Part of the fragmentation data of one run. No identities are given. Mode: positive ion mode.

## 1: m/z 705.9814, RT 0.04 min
m/z: 705.9797 | rel: 24
m/z: 685.9721 | rel: 5
m/z: 645.0168 | rel: 16
m/z: 644.0082 | rel: 100
m/z: 602.0217 | rel: 24

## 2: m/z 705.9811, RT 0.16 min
m/z: 705.9748 | rel: 29
m/z: 686.9868 | rel: 4
m/z: 645.0063 | rel: 11
m/z: 644.0114 | rel: 100
m/z: 602.0219 | rel: 11

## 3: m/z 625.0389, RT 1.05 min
m/z: 623.0312 | rel: 17
m/z: 622.0287 | rel: 100
m/z: 558.0164 | rel: 4
m/z: 540.0062 | rel: 12
m/z: 477.9893 | rel: 5
m/z: 475.9934 | rel: 3
m/z: 455.9883 | rel: 3
m/z: 393.9704 | rel: 3

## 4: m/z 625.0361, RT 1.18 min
m/z: 623.0319 | rel: 18
m/z: 622.0287 | rel: 100
m/z: 558.0181 | rel: 3
m/z: 540.0061 | rel: 11
m/z: 477.9893 | rel: 4
m/z: 475.9943 | rel: 2
m/z: 455.9869 | rel: 2
m/z: 393.9709 | rel: 3

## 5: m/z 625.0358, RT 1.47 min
m/z: 623.0320 | rel: 17
m/z: 622.0290 | rel: 100
m/z: 558.0161 | rel: 4
m/z: 540.0063 | rel: 11
m/z: 477.9890 | rel: 4
m/z: 475.9942 | rel: 2
m/z: 455.9876 | rel: 2
m/z: 393.9716 | rel: 3

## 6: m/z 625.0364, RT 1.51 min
m/z: 623.0311 | rel: 18
m/z: 622.0283 | rel: 100
m/z: 558.0175 | rel: 4
m/z: 540.0060 | rel: 11
m/z: 477.9893 | rel: 4
m/z: 475.9927 | rel: 2
m/z: 393.9699 | rel: 3

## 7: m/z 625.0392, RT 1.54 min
m/z: 623.0322 | rel: 18
m/z: 622.0287 | rel: 100
m/z: 558.0165 | rel: 4
m/z: 540.0062 | rel: 11
m/z: 477.9896 | rel: 4
m/z: 475.9947 | rel: 3
m/z: 393.9712 | rel: 2

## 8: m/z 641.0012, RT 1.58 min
m/z: 622.0401 | rel: 20
m/z: 602.0188 | rel: 100

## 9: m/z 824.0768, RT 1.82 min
m/z: 705.9815 | rel: 5
m/z: 645.0065 | rel: 12
m/z: 644.0084 | rel: 39
m/z: 622.0161 | rel: 6
m/z: 204.0617 | rel: 9
m/z: 203.0537 | rel: 100
m/z: 201.0750 | rel: 6

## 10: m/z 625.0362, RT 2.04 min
m/z: 623.0323 | rel: 17
m/z: 622.0287 | rel: 100
m/z: 558.0163 | rel: 4
m/z: 540.0063 | rel: 11
m/z: 477.9896 | rel: 4
m/z: 475.9942 | rel: 2
m/z: 393.9709 | rel: 2

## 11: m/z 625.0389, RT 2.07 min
m/z: 623.0320 | rel: 17
m/z: 622.0287 | rel: 100
m/z: 558.0162 | rel: 3
m/z: 540.0061 | rel: 11
m/z: 477.9892 | rel: 4
m/z: 475.9946 | rel: 2
m/z: 393.9709 | rel: 2

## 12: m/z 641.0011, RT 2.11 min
m/z: 603.0319 | rel: 40
m/z: 602.0173 | rel: 100
m/z: 582.0165 | rel: 52

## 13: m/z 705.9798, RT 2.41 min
m/z: 705.9771 | rel: 26
m/z: 645.0328 | rel: 5
m/z: 645.0003 | rel: 5
m/z: 644.0139 | rel: 100
m/z: 622.0278 | rel: 8
m/z: 602.0250 | rel: 33

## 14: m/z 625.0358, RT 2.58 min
m/z: 623.0318 | rel: 18
m/z: 622.0287 | rel: 100
m/z: 558.0164 | rel: 4
m/z: 540.0065 | rel: 12
m/z: 477.9886 | rel: 4
m/z: 475.9943 | rel: 2
m/z: 455.9869 | rel: 2
m/z: 393.9713 | rel: 2

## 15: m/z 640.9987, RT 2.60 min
m/z: 603.0264 | rel: 19
m/z: 602.0190 | rel: 100
m/z: 517.9944 | rel: 20
m/z: 236.9224 | rel: 20

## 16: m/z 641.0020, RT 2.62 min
m/z: 603.0358 | rel: 44
m/z: 602.0192 | rel: 100
m/z: 538.0092 | rel: 40
m/z: 518.0036 | rel: 38

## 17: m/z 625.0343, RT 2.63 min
m/z: 623.0316 | rel: 17
m/z: 622.0288 | rel: 100
m/z: 558.0168 | rel: 3
m/z: 540.0066 | rel: 12
m/z: 477.9908 | rel: 4
m/z: 475.9941 | rel: 2
m/z: 455.9893 | rel: 2
m/z: 393.9709 | rel: 2

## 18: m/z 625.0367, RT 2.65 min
m/z: 623.0316 | rel: 17
m/z: 622.0284 | rel: 100
m/z: 558.0173 | rel: 4
m/z: 540.0059 | rel: 12
m/z: 477.9885 | rel: 4
m/z: 475.9924 | rel: 3
m/z: 455.9867 | rel: 2
m/z: 393.9713 | rel: 2

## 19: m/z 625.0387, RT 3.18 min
m/z: 623.0323 | rel: 18
m/z: 622.0286 | rel: 100
m/z: 558.0151 | rel: 3
m/z: 540.0065 | rel: 11
m/z: 477.9893 | rel: 4
m/z: 475.9932 | rel: 2
m/z: 393.9709 | rel: 2

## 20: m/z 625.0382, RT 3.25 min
m/z: 623.0319 | rel: 18
m/z: 622.0287 | rel: 100
m/z: 558.0167 | rel: 4
m/z: 540.0063 | rel: 11
m/z: 477.9898 | rel: 4
m/z: 475.9938 | rel: 2
m/z: 455.9886 | rel: 2
m/z: 393.9703 | rel: 2

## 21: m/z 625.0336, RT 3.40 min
m/z: 623.0320 | rel: 18
m/z: 622.0289 | rel: 100
m/z: 558.0165 | rel: 4
m/z: 540.0069 | rel: 12
m/z: 477.9891 | rel: 4
m/z: 475.9928 | rel: 2
m/z: 393.9707 | rel: 3

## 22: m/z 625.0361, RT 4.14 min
m/z: 623.0314 | rel: 18
m/z: 622.0285 | rel: 100
m/z: 558.0175 | rel: 4
m/z: 540.0059 | rel: 12
m/z: 477.9890 | rel: 4
m/z: 475.9933 | rel: 2
m/z: 455.9874 | rel: 2
m/z: 393.9710 | rel: 2

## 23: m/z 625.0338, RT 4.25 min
m/z: 623.0316 | rel: 17
m/z: 622.0289 | rel: 100
m/z: 558.0152 | rel: 4
m/z: 540.0057 | rel: 11
m/z: 477.9901 | rel: 4
m/z: 475.9938 | rel: 2
m/z: 455.9879 | rel: 3
m/z: 393.9709 | rel: 2

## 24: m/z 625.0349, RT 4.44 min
m/z: 623.0314 | rel: 18
m/z: 622.0289 | rel: 100
m/z: 558.0167 | rel: 3
m/z: 540.0062 | rel: 12
m/z: 477.9898 | rel: 4
m/z: 475.9945 | rel: 2
m/z: 455.9879 | rel: 2
m/z: 393.9711 | rel: 2

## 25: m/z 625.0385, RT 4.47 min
m/z: 623.0318 | rel: 17
m/z: 622.0286 | rel: 100
m/z: 558.0162 | rel: 4
m/z: 540.0065 | rel: 11
m/z: 477.9889 | rel: 4
m/z: 475.9935 | rel: 3
m/z: 455.9877 | rel: 2
m/z: 393.9703 | rel: 2

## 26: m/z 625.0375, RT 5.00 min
m/z: 623.0321 | rel: 17
m/z: 622.0289 | rel: 100
m/z: 558.0172 | rel: 4
m/z: 540.0062 | rel: 11
m/z: 477.9895 | rel: 4
m/z: 475.9942 | rel: 2
m/z: 455.9894 | rel: 2
m/z: 393.9710 | rel: 2

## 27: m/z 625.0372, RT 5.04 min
m/z: 623.0318 | rel: 18
m/z: 622.0285 | rel: 100
m/z: 558.0169 | rel: 4
m/z: 540.0060 | rel: 12
m/z: 477.9893 | rel: 4
m/z: 475.9934 | rel: 2
m/z: 455.9866 | rel: 2
m/z: 393.9706 | rel: 2

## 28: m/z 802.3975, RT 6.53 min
m/z: 586.3111 | rel: 14
m/z: 557.3073 | rel: 26
m/z: 556.3028 | rel: 88
m/z: 539.2958 | rel: 9
m/z: 538.2960 | rel: 25
m/z: 338.2773 | rel: 27
m/z: 337.2754 | rel: 100
m/z: 188.0922 | rel: 11
m/z: 152.0689 | rel: 18
m/z: 140.0719 | rel: 10

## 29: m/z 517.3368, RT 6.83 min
m/z: 502.3277 | rel: 2
m/z: 473.1971 | rel: 3
m/z: 337.2719 | rel: 3
m/z: 185.0766 | rel: 4
m/z: 184.0732 | rel: 100
m/z: 125.0003 | rel: 5
m/z: 104.1069 | rel: 11
m/z: 86.0964 | rel: 3

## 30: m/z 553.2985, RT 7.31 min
m/z: 553.2979 | rel: 100
m/z: 551.6321 | rel: 12
m/z: 550.6180 | rel: 14
m/z: 377.2648 | rel: 10

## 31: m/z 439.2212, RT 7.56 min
m/z: 439.2214 | rel: 100
m/z: 437.2411 | rel: 5
m/z: 339.2891 | rel: 22
m/z: 324.3293 | rel: 7
m/z: 176.9921 | rel: 39
m/z: 172.9517 | rel: 6
m/z: 109.0999 | rel: 6

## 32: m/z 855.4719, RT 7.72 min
m/z: 855.4716 | rel: 100
m/z: 598.4933 | rel: 5
m/z: 597.4860 | rel: 6
m/z: 576.5079 | rel: 7
m/z: 575.5070 | rel: 20
m/z: 575.2289 | rel: 5
m/z: 532.4026 | rel: 6
m/z: 337.2726 | rel: 9
m/z: 284.0222 | rel: 6
m/z: 283.0190 | rel: 73

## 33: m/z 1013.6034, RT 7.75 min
m/z: 1013.6001 | rel: 100
m/z: 1011.5954 | rel: 9
m/z: 881.5057 | rel: 6
m/z: 880.4901 | rel: 5
m/z: 879.4927 | rel: 8
m/z: 120.9861 | rel: 4

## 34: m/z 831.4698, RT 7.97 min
m/z: 831.4728 | rel: 56
m/z: 576.5059 | rel: 30
m/z: 575.5024 | rel: 100
m/z: 313.2745 | rel: 4
m/z: 263.2370 | rel: 5
m/z: 239.2341 | rel: 4
m/z: 184.0719 | rel: 11
m/z: 137.1344 | rel: 5
m/z: 109.1009 | rel: 3
m/z: 95.0870 | rel: 4

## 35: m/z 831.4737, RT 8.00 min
m/z: 831.4706 | rel: 85
m/z: 576.5085 | rel: 24
m/z: 575.5031 | rel: 100
m/z: 575.2310 | rel: 7
m/z: 507.4026 | rel: 7
m/z: 313.2743 | rel: 5
m/z: 263.2382 | rel: 5
m/z: 239.2339 | rel: 11
m/z: 184.0721 | rel: 10
m/z: 83.0852 | rel: 3

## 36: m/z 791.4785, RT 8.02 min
m/z: 605.5441 | rel: 10
m/z: 603.5349 | rel: 7
m/z: 467.3747 | rel: 23
m/z: 455.2148 | rel: 14
m/z: 373.1852 | rel: 26
m/z: 351.2452 | rel: 5
m/z: 313.2716 | rel: 13
m/z: 195.0049 | rel: 7
m/z: 185.0777 | rel: 7
m/z: 184.0728 | rel: 100

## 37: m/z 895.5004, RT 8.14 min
m/z: 895.5046 | rel: 100
m/z: 781.5549 | rel: 4
m/z: 615.2675 | rel: 7
m/z: 575.5082 | rel: 7
m/z: 184.0723 | rel: 8

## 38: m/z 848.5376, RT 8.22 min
m/z: 781.5549 | rel: 9
m/z: 780.5468 | rel: 41
m/z: 722.5035 | rel: 8
m/z: 721.4919 | rel: 8
m/z: 597.4861 | rel: 15
m/z: 451.1936 | rel: 14
m/z: 378.2694 | rel: 21
m/z: 377.2657 | rel: 100
m/z: 184.0730 | rel: 12
m/z: 146.9846 | rel: 9

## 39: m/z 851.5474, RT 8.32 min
m/z: 851.5491 | rel: 100
m/z: 849.5310 | rel: 5
m/z: 781.5509 | rel: 7
m/z: 780.5516 | rel: 14
m/z: 721.4763 | rel: 8
m/z: 597.4907 | rel: 5
m/z: 575.5006 | rel: 7
m/z: 571.3109 | rel: 5
m/z: 283.0189 | rel: 22
m/z: 146.9837 | rel: 5

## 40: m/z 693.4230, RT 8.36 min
m/z: 693.4163 | rel: 100
m/z: 691.4438 | rel: 4
m/z: 597.4898 | rel: 14
m/z: 522.3148 | rel: 4
m/z: 521.3067 | rel: 15
m/z: 413.1771 | rel: 12
m/z: 337.2723 | rel: 3
m/z: 263.2381 | rel: 4
m/z: 184.0769 | rel: 3
m/z: 81.0696 | rel: 4

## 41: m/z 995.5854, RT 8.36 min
m/z: 995.5916 | rel: 100
m/z: 993.5816 | rel: 18
m/z: 879.5079 | rel: 5
m/z: 781.5446 | rel: 6
m/z: 780.5471 | rel: 9
m/z: 683.3665 | rel: 4

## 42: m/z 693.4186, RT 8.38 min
m/z: 693.4199 | rel: 100
m/z: 691.4708 | rel: 2
m/z: 597.4940 | rel: 3
m/z: 521.3036 | rel: 15
m/z: 413.1796 | rel: 12
m/z: 149.1274 | rel: 3

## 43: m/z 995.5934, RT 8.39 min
m/z: 995.5882 | rel: 100
m/z: 993.5690 | rel: 16
m/z: 781.5546 | rel: 3
m/z: 780.5535 | rel: 3

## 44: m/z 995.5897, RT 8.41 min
m/z: 995.5903 | rel: 100
m/z: 993.5745 | rel: 31
m/z: 879.4984 | rel: 6
m/z: 781.5708 | rel: 5
m/z: 780.5533 | rel: 10
m/z: 715.3527 | rel: 3
m/z: 184.0711 | rel: 4

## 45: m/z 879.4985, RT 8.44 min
m/z: 879.4987 | rel: 100
m/z: 780.5564 | rel: 15
m/z: 597.4869 | rel: 5
m/z: 577.5214 | rel: 8
m/z: 575.5101 | rel: 6
m/z: 461.2041 | rel: 7
m/z: 304.9979 | rel: 12
m/z: 286.9901 | rel: 75
m/z: 283.0181 | rel: 34
m/z: 146.9825 | rel: 5

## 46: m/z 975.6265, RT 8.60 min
m/z: 780.5522 | rel: 10
m/z: 634.5125 | rel: 10
m/z: 633.5101 | rel: 26
m/z: 615.5037 | rel: 22
m/z: 371.2809 | rel: 14
m/z: 354.2717 | rel: 15
m/z: 353.2691 | rel: 38
m/z: 338.2796 | rel: 18
m/z: 337.2741 | rel: 100
m/z: 279.2307 | rel: 25

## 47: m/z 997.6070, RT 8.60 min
m/z: 997.6016 | rel: 100
m/z: 995.5928 | rel: 55
m/z: 994.5832 | rel: 4
m/z: 993.5808 | rel: 5
m/z: 806.5757 | rel: 6
m/z: 781.5494 | rel: 5
m/z: 780.5585 | rel: 13
m/z: 721.4790 | rel: 5
m/z: 379.2798 | rel: 5
m/z: 146.9827 | rel: 5

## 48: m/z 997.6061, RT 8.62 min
m/z: 997.6077 | rel: 100
m/z: 995.5903 | rel: 65
m/z: 994.6028 | rel: 3
m/z: 993.5922 | rel: 5
m/z: 879.5020 | rel: 5
m/z: 781.5611 | rel: 2
m/z: 780.5526 | rel: 10
m/z: 721.4744 | rel: 2

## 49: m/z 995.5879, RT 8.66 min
m/z: 995.5916 | rel: 100
m/z: 993.5847 | rel: 22
m/z: 992.5525 | rel: 4
m/z: 879.4830 | rel: 3
m/z: 806.5728 | rel: 4
m/z: 781.5577 | rel: 7
m/z: 780.5546 | rel: 8
m/z: 683.3658 | rel: 4
m/z: 184.0718 | rel: 4
m/z: 146.9805 | rel: 5

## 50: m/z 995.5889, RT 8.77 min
m/z: 995.5931 | rel: 100
m/z: 993.5798 | rel: 23
m/z: 879.4922 | rel: 8
m/z: 806.5733 | rel: 7
m/z: 781.5620 | rel: 4
m/z: 780.5502 | rel: 20
m/z: 721.4724 | rel: 7
m/z: 146.9843 | rel: 4

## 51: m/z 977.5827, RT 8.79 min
m/z: 977.5810 | rel: 100
m/z: 781.5567 | rel: 9
m/z: 780.5504 | rel: 16
m/z: 633.5040 | rel: 10
m/z: 615.5034 | rel: 6
m/z: 597.4825 | rel: 8
m/z: 353.2659 | rel: 8
m/z: 351.2514 | rel: 7
m/z: 339.2864 | rel: 7
m/z: 277.2157 | rel: 6

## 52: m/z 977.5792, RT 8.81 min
m/z: 977.5767 | rel: 100
m/z: 806.5559 | rel: 5
m/z: 781.5558 | rel: 12
m/z: 780.5588 | rel: 11
m/z: 633.5029 | rel: 7
m/z: 353.2727 | rel: 5
m/z: 351.2524 | rel: 6
m/z: 338.2762 | rel: 7
m/z: 337.2713 | rel: 7
m/z: 146.9830 | rel: 6

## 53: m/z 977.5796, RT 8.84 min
m/z: 977.5808 | rel: 100
m/z: 975.5549 | rel: 3
m/z: 806.5605 | rel: 5
m/z: 781.5519 | rel: 6
m/z: 780.5513 | rel: 14
m/z: 721.4773 | rel: 4
m/z: 683.3667 | rel: 4
m/z: 633.5078 | rel: 3
m/z: 337.2690 | rel: 3
m/z: 277.2169 | rel: 3

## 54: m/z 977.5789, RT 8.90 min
m/z: 977.5789 | rel: 100
m/z: 975.5621 | rel: 96
m/z: 974.6102 | rel: 7
m/z: 973.5998 | rel: 5
m/z: 806.5754 | rel: 5
m/z: 781.5535 | rel: 7
m/z: 780.5541 | rel: 9
m/z: 721.4782 | rel: 6
m/z: 681.3644 | rel: 5
m/z: 337.2732 | rel: 6

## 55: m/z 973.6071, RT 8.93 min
m/z: 973.6038 | rel: 100
m/z: 971.5916 | rel: 35
m/z: 806.5569 | rel: 6
m/z: 781.5563 | rel: 7
m/z: 780.5469 | rel: 19
m/z: 631.4983 | rel: 7
m/z: 597.4804 | rel: 5
m/z: 337.2733 | rel: 19
m/z: 277.2178 | rel: 7
m/z: 184.0720 | rel: 8

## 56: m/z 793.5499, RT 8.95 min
m/z: 780.5537 | rel: 8
m/z: 623.4982 | rel: 9
m/z: 457.2267 | rel: 11
m/z: 360.2522 | rel: 9
m/z: 337.2719 | rel: 7
m/z: 335.2599 | rel: 8
m/z: 195.0016 | rel: 9
m/z: 185.0771 | rel: 12
m/z: 184.0737 | rel: 100
m/z: 146.9821 | rel: 13

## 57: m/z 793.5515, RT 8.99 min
m/z: 780.5442 | rel: 7
m/z: 778.5475 | rel: 7
m/z: 721.4895 | rel: 6
m/z: 605.5503 | rel: 16
m/z: 457.2347 | rel: 13
m/z: 337.2705 | rel: 6
m/z: 185.0747 | rel: 9
m/z: 184.0733 | rel: 100
m/z: 146.9793 | rel: 9
m/z: 86.0958 | rel: 8

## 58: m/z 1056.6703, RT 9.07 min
m/z: 780.5449 | rel: 9
m/z: 572.5159 | rel: 8
m/z: 571.5120 | rel: 38
m/z: 570.5098 | rel: 100
m/z: 553.5040 | rel: 24
m/z: 552.4984 | rel: 77
m/z: 534.4891 | rel: 14
m/z: 298.2736 | rel: 8
m/z: 280.2627 | rel: 12
m/z: 262.2538 | rel: 7

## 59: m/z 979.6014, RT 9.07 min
m/z: 979.5948 | rel: 100
m/z: 977.5645 | rel: 3
m/z: 976.5765 | rel: 2
m/z: 975.5608 | rel: 3
m/z: 807.5693 | rel: 3
m/z: 781.5580 | rel: 4
m/z: 780.5517 | rel: 7
m/z: 722.4961 | rel: 3
m/z: 683.3712 | rel: 2
m/z: 353.2724 | rel: 3

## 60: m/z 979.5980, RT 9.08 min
m/z: 979.5961 | rel: 100
m/z: 977.5790 | rel: 2
m/z: 975.5701 | rel: 1
m/z: 807.5718 | rel: 1
m/z: 806.5669 | rel: 1
m/z: 781.5501 | rel: 1
m/z: 780.5562 | rel: 3
m/z: 699.3473 | rel: 2
m/z: 683.3642 | rel: 4
m/z: 339.2846 | rel: 1

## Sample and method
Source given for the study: food metagenome
Instrument: maXis
Method: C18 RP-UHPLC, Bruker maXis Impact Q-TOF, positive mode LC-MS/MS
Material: food and beverage
Extract: ethanol
Data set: Global Foodomics dataset 3500
